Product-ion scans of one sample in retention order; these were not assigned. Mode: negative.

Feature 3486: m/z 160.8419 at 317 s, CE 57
peak_mz;norm. int. [%]
87.0086;7
116.9285;3
160.8421;100

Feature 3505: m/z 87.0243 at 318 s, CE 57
peak_mz;norm. int. [%]
54.8408;62
59.0136;100
59.5622;44
61.8755;41
71.0835;50

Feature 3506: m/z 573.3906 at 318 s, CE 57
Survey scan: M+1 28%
peak_mz;norm. int. [%]
57.0438;2
78.9590;38
152.9965;3
168.0428;3
219.9780;3
224.0687;6
288.2928;67
288.3290;4
302.7089;3
513.3691;100

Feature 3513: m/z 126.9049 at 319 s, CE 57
peak_mz;norm. int. [%]
81.0394;1
111.9725;1
126.9049;100

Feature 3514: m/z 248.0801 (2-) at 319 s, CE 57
peak_mz;norm. int. [%]
79.9574;38
108.0215;4
160.8423;3
176.9942;5
184.0017;69
184.5032;9
200.5005;3
216.7980;4
248.0802;100
287.0389;7

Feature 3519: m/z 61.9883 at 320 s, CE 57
peak_mz;norm. int. [%]
61.9883;100

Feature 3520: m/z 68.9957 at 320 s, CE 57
peak_mz;norm. int. [%]
52.1850;4
56.7091;5
68.9957;100

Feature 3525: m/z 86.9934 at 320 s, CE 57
peak_mz;norm. int. [%]
59.0138;100
76.4092;28
85.3117;26

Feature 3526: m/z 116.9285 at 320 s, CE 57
peak_mz;norm. int. [%]
73.0296;28
99.9257;65
116.9285;100

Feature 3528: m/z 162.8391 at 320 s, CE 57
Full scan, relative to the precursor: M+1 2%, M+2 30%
peak_mz;norm. int. [%]
92.9958;6
118.9925;12
142.9931;2
162.8391;100

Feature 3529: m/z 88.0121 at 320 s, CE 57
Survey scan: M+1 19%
peak_mz;norm. int. [%]
61.9387;26
88.0122;100

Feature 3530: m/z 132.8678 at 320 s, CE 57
peak_mz;norm. int. [%]
57.9822;3
60.1035;3
65.5828;3
74.1928;4
79.2189;4
131.2469;4
132.8679;100

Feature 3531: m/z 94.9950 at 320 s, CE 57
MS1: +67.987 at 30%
peak_mz;norm. int. [%]
76.9702;24
82.1921;13
94.9949;100

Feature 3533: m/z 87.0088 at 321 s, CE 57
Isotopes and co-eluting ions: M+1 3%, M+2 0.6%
peak_mz;norm. int. [%]
59.0139;6
87.0088;100

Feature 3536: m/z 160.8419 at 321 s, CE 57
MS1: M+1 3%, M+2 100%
peak_mz;norm. int. [%]
53.8962;2
58.9636;2
96.0635;2
116.9284;5
160.8420;100

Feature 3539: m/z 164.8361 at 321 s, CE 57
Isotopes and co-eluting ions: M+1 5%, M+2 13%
peak_mz;norm. int. [%]
53.9809;5
78.9794;5
111.0450;6
121.0294;5
164.8360;100

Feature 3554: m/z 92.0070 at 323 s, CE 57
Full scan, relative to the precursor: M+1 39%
peak_mz;norm. int. [%]
88.8275;100

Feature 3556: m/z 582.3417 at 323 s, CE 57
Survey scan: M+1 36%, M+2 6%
peak_mz;norm. int. [%]
72.0311;4
87.0087;100
345.3830;3
354.7412;4
480.3120;6
484.3135;4

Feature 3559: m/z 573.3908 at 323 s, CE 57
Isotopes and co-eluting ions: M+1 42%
peak_mz;norm. int. [%]
65.0665;4
78.9590;27
156.1183;3
219.2296;7
284.7003;4
288.2923;48
513.3690;100

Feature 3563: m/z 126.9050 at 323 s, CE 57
peak_mz;norm. int. [%]
65.9614;1
76.9927;1
109.0942;1
126.9049;100

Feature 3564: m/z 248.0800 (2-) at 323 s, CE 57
peak_mz;norm. int. [%]
79.9574;32
108.0215;3
176.9934;5
184.0017;79
184.5033;6
191.0096;5
200.5011;4
216.8222;3
248.0801;100
287.0391;6

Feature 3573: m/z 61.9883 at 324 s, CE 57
peak_mz;norm. int. [%]
61.9883;100

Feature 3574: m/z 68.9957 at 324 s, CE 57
peak_mz;norm. int. [%]
50.7344;6
68.9958;100

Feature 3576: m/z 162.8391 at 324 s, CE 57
peak_mz;norm. int. [%]
92.9957;5
110.9195;2
118.9924;10
162.8391;100

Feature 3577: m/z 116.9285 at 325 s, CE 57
peak_mz;norm. int. [%]
52.1403;4
52.6066;4
53.5385;4
71.3582;4
73.0296;23
81.5307;4
99.9258;79
104.4880;4
116.9285;100

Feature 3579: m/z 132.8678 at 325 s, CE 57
peak_mz;norm. int. [%]
71.0142;4
75.2926;3
116.5777;4
120.3530;4
132.8679;100

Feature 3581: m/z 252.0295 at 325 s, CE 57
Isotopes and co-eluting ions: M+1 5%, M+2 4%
peak_mz;norm. int. [%]
50.9009;12
60.5163;13
61.9883;100
88.3029;13
168.5934;13

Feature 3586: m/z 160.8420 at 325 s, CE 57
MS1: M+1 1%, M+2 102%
peak_mz;norm. int. [%]
87.0086;6
116.9284;3
141.8368;2
160.8422;100

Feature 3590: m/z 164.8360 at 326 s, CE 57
peak_mz;norm. int. [%]
85.1233;6
98.6868;6
107.3357;6
108.1807;5
133.8128;5
134.7652;5
164.8362;100

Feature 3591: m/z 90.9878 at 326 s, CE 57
peak_mz;norm. int. [%]
51.4186;100
51.7448;96
66.6812;99
67.3147;84

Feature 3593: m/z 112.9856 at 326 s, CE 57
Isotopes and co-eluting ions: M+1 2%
peak_mz;norm. int. [%]
68.9957;100
112.9857;3

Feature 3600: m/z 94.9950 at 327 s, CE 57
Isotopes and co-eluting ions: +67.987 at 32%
peak_mz;norm. int. [%]
94.9950;100

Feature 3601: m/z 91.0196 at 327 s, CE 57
peak_mz;norm. int. [%]
54.3843;93
57.1012;100
83.0454;96

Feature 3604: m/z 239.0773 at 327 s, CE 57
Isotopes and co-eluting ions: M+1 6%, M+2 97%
peak_mz;norm. int. [%]
50.1654;79
59.1366;88
70.3574;87
169.2586;100
174.3288;95

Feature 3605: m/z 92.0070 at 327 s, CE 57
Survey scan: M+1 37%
peak_mz;norm. int. [%]
60.7013;92
66.9408;100

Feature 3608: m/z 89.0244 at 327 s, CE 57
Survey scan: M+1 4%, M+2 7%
peak_mz;norm. int. [%]
88.4944;3
89.0245;100

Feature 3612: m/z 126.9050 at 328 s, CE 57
peak_mz;norm. int. [%]
126.9049;100
126.9280;3

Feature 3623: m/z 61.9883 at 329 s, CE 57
peak_mz;norm. int. [%]
61.9883;100

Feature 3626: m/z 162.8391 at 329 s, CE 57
peak_mz;norm. int. [%]
61.9881;1
92.9957;4
118.9837;1
118.9922;6
126.8819;1
142.9934;2
162.8392;100

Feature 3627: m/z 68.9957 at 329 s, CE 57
peak_mz;norm. int. [%]
58.7126;5
65.3820;5
68.9958;100

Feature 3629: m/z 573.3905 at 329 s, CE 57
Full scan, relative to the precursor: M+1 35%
peak_mz;norm. int. [%]
78.9591;40
111.1511;5
168.0429;5
234.7587;5
240.1120;6
288.2931;60
314.0409;5
513.3690;100

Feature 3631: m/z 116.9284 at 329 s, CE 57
peak_mz;norm. int. [%]
56.0093;3
73.0294;19
99.9257;76
112.1240;4
116.9285;100

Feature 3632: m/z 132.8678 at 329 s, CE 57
peak_mz;norm. int. [%]
55.6399;4
55.6433;4
60.7006;5
104.9152;5
124.3380;4
132.8679;100

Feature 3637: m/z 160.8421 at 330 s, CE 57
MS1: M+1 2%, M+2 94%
peak_mz;norm. int. [%]
53.9654;1
85.1139;1
87.0086;3
99.9258;1
116.9285;3
160.8421;100

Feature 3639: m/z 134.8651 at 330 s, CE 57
peak_mz;norm. int. [%]
54.9345;3
69.0977;3
88.0883;4
134.8653;100

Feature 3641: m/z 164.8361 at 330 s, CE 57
peak_mz;norm. int. [%]
88.4912;3
164.8361;100

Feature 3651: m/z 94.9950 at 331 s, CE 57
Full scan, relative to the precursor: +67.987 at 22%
peak_mz;norm. int. [%]
51.0211;20
67.0302;19
76.9703;25
94.9950;100

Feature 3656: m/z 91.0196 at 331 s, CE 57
peak_mz;norm. int. [%]
59.4391;84
60.8336;89
66.1707;88
66.2482;86
67.1956;100
67.7964;86

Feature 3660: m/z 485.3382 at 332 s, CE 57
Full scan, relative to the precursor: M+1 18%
peak_mz;norm. int. [%]
78.9589;39
108.8823;5
129.9622;6
140.0126;6
146.0959;6
196.0377;7
249.0621;5
288.2922;100
485.3398;67

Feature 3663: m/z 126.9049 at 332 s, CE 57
peak_mz;norm. int. [%]
50.9429;1
111.0861;1
126.9049;100

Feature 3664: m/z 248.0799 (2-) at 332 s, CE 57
peak_mz;norm. int. [%]
79.9572;32
105.4557;6
108.0212;6
165.5559;7
184.0020;69
184.5030;16
199.0718;6
248.0800;100
287.0375;8
435.6308;6

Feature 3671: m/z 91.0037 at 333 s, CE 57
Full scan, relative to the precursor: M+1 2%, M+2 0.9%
peak_mz;norm. int. [%]
77.2231;86
80.1462;100
82.6832;86

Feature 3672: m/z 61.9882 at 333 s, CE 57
peak_mz;norm. int. [%]
61.9882;100

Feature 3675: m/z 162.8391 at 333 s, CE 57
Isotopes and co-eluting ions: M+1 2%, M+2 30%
peak_mz;norm. int. [%]
92.9956;3
100.9240;1
104.9185;1
118.9924;3
135.0444;1
162.8391;100

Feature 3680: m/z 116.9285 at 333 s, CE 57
peak_mz;norm. int. [%]
73.0294;18
99.9257;68
108.1027;3
116.9285;100

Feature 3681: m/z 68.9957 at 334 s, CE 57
peak_mz;norm. int. [%]
68.9958;100

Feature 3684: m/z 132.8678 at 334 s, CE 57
peak_mz;norm. int. [%]
68.6203;4
74.1960;5
106.4143;5
108.3697;5
132.8680;100

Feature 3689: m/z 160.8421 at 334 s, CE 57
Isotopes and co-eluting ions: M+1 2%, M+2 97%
peak_mz;norm. int. [%]
51.9125;1
87.0087;1
92.9958;1
116.9290;2
160.8421;100

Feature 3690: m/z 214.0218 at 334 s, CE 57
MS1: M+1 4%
peak_mz;norm. int. [%]
61.9883;100
151.0257;61
177.9030;85
181.9448;22
194.1307;27

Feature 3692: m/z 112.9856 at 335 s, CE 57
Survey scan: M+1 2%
peak_mz;norm. int. [%]
68.9958;100
112.9856;3

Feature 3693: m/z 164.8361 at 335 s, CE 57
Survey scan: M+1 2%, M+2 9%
peak_mz;norm. int. [%]
88.8692;3
96.9697;3
118.4346;3
164.8360;100

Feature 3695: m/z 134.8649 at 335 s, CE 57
peak_mz;norm. int. [%]
53.3975;3
63.3268;4
75.8019;4
92.0256;4
120.7171;4
134.8654;100

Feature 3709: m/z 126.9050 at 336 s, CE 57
peak_mz;norm. int. [%]
98.9487;1
110.0412;1
126.9049;100

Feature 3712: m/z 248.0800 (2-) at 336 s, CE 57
peak_mz;norm. int. [%]
64.8257;3
79.9574;33
86.3504;3
171.9836;3
184.0017;58
184.5030;5
191.0087;3
220.3744;5
248.0800;100
287.0386;5

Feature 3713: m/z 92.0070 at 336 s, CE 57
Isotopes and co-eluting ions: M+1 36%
peak_mz;norm. int. [%]
88.7984;100

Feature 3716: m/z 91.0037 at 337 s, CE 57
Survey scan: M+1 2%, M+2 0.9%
peak_mz;norm. int. [%]
52.4425;99
54.4403;93
63.3723;100

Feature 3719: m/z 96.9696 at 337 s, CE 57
peak_mz;norm. int. [%]
64.6866;4
70.5407;4
78.9590;100
94.3707;4
96.9695;9

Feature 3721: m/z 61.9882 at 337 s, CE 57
peak_mz;norm. int. [%]
61.9882;100

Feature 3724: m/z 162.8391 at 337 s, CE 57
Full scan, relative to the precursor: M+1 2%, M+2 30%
peak_mz;norm. int. [%]
63.9950;1
92.9955;2
118.9925;3
162.8391;100

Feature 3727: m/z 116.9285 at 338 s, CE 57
peak_mz;norm. int. [%]
71.0503;3
73.0295;16
99.9257;75
116.9285;100

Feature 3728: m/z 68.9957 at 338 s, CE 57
peak_mz;norm. int. [%]
68.9958;100

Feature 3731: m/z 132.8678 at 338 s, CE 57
peak_mz;norm. int. [%]
91.0697;3
132.8678;100

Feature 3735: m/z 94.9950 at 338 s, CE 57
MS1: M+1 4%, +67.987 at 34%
peak_mz;norm. int. [%]
63.4481;19
76.9701;54
85.7072;17
92.6396;19
94.9948;100

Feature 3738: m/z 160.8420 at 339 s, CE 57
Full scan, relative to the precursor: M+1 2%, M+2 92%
peak_mz;norm. int. [%]
51.0089;1
56.0458;1
64.0426;1
87.0086;1
99.9259;1
115.1024;1
116.9286;2
160.8421;100

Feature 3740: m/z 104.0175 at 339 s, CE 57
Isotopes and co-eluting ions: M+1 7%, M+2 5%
peak_mz;norm. int. [%]
87.2136;12
104.0175;100

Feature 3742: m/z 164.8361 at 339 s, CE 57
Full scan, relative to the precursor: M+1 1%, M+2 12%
peak_mz;norm. int. [%]
56.0999;3
56.2967;2
136.2854;3
137.0640;3
164.8361;100

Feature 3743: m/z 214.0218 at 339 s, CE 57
peak_mz;norm. int. [%]
61.9884;44
78.9591;15
84.9489;13
151.0261;18
151.9480;15
157.8453;59
177.9029;100

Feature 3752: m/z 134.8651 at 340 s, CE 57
peak_mz;norm. int. [%]
50.7763;3
86.1060;4
134.8654;100

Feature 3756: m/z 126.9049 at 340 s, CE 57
peak_mz;norm. int. [%]
126.8813;3
126.9049;100

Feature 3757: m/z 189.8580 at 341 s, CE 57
peak_mz;norm. int. [%]
61.9882;29
66.0040;6
101.9518;15
112.0400;14
143.8650;100
161.8760;42
189.8575;13

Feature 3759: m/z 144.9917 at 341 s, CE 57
peak_mz;norm. int. [%]
62.0429;84
62.9539;71
68.8974;84
101.0611;87
115.9202;100

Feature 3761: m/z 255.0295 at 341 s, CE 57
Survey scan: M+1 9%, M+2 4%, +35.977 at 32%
peak_mz;norm. int. [%]
61.9882;100
92.9955;20
122.0142;17
192.0340;29
219.8456;46

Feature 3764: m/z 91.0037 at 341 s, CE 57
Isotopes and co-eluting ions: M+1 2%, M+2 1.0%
peak_mz;norm. int. [%]
59.0631;100

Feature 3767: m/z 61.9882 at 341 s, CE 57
peak_mz;norm. int. [%]
61.9882;100

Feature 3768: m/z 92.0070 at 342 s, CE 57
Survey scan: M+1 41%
peak_mz;norm. int. [%]
52.0353;81
52.9651;98
56.0694;88
58.9138;100
62.9204;83
68.9159;81
75.0772;91
77.0142;87
79.9563;100
82.9671;78

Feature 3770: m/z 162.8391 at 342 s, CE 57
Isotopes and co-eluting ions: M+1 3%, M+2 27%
peak_mz;norm. int. [%]
81.8893;2
92.9956;7
97.9329;2
118.9931;9
142.9928;3
162.8391;100

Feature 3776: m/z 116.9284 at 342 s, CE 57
peak_mz;norm. int. [%]
71.0499;3
73.0293;14
99.9258;61
116.9285;100

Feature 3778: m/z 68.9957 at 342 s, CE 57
peak_mz;norm. int. [%]
51.8323;4
52.7592;5
68.9957;100

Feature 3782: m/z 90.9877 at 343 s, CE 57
peak_mz;norm. int. [%]
69.6199;100

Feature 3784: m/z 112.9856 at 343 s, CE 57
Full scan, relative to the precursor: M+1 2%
peak_mz;norm. int. [%]
68.9957;100
112.9854;3

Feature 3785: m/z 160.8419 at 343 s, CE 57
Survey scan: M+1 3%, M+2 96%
peak_mz;norm. int. [%]
51.4027;3
78.5315;2
80.3087;2
87.0087;5
96.7703;3
103.1805;2
106.5242;3
116.9287;6
160.8422;100

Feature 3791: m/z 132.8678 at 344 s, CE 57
peak_mz;norm. int. [%]
60.4226;6
71.0139;6
115.9202;6
132.8679;100

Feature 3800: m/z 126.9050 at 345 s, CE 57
peak_mz;norm. int. [%]
57.9046;1
126.9049;100

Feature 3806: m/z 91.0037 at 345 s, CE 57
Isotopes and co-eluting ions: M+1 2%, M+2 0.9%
peak_mz;norm. int. [%]
51.4228;90
57.8377;88
61.4244;97
78.1241;83
82.0588;100

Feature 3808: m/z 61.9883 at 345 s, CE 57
peak_mz;norm. int. [%]
61.9883;100

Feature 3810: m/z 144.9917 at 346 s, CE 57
peak_mz;norm. int. [%]
101.9336;40
104.9090;38
115.9206;100
115.9729;45

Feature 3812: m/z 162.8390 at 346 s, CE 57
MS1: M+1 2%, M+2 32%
peak_mz;norm. int. [%]
92.9956;7
118.9923;9
142.9921;3
162.8391;100

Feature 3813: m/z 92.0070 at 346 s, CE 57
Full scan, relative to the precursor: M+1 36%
peak_mz;norm. int. [%]
51.9339;100
53.9894;86
56.0119;94
62.0372;73
62.0418;100
66.9811;91
70.9099;81
71.9093;83
72.9042;80
83.9401;91

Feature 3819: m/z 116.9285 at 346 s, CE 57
peak_mz;norm. int. [%]
73.0293;14
89.9225;3
99.9257;67
116.9284;100

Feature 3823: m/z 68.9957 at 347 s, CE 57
peak_mz;norm. int. [%]
50.6333;4
51.1482;5
66.5194;4
68.9957;100

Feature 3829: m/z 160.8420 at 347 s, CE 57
peak_mz;norm. int. [%]
62.0808;3
73.0298;3
77.9361;4
87.0087;7
116.9286;6
160.8421;100

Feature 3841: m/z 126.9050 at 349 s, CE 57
peak_mz;norm. int. [%]
126.8763;1
126.9049;100
126.9277;2
126.9386;1

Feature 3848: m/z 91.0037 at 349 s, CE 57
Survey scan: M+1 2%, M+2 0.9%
peak_mz;norm. int. [%]
57.5281;84
59.0634;81
73.2867;93
77.7076;100
82.7860;86

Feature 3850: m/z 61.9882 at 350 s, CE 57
peak_mz;norm. int. [%]
61.9882;100

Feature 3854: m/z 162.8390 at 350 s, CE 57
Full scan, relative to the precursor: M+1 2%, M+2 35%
peak_mz;norm. int. [%]
52.0722;3
92.9956;14
118.9925;23
142.9920;8
162.8390;100

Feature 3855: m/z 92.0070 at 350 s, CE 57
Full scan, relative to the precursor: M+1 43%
peak_mz;norm. int. [%]
57.0005;100
57.8787;99
77.4128;95
79.5045;100

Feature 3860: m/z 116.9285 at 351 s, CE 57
peak_mz;norm. int. [%]
51.1691;3
73.0295;19
74.5815;3
99.9258;69
116.9285;100

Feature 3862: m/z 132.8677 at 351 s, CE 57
peak_mz;norm. int. [%]
71.0139;6
115.9198;4
120.0476;4
132.8679;100

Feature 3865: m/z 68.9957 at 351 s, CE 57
peak_mz;norm. int. [%]
55.5513;5
68.9957;100

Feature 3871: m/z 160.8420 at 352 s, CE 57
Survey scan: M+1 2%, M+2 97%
peak_mz;norm. int. [%]
51.9599;1
87.0087;2
116.9284;2
160.8421;100

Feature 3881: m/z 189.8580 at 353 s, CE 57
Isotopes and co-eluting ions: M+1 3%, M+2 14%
peak_mz;norm. int. [%]
50.9798;4
61.9883;25
101.9520;7
112.0402;13
116.8442;4
132.0406;5
143.8652;100
161.8761;55
189.8575;16

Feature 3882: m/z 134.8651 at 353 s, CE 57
peak_mz;norm. int. [%]
53.6970;3
58.1288;3
83.9910;4
95.6956;3
103.5835;3
111.3123;3
134.8654;100

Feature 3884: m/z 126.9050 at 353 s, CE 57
peak_mz;norm. int. [%]
104.9146;1
126.9050;100

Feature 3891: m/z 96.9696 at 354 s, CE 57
peak_mz;norm. int. [%]
78.9590;100
96.9693;10

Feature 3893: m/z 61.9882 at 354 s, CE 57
peak_mz;norm. int. [%]
61.9882;100

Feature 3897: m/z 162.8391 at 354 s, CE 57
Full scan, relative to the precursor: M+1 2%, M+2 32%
peak_mz;norm. int. [%]
89.0317;1
92.9959;3
118.9923;2
162.8391;100

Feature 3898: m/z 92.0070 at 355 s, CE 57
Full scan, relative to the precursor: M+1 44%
peak_mz;norm. int. [%]
56.0755;98
67.8506;100
72.4324;94

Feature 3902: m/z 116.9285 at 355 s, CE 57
peak_mz;norm. int. [%]
73.0294;14
99.9259;74
116.9285;100

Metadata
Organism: Homo sapiens
Mass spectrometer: Thermo Q Exactive HF hybrid Orbitrap
Material: A549 cells
Treatment: mock infection (DMEM only)
Time: 4 days
Strain: A549
Sample: genotype: Human
Dataset: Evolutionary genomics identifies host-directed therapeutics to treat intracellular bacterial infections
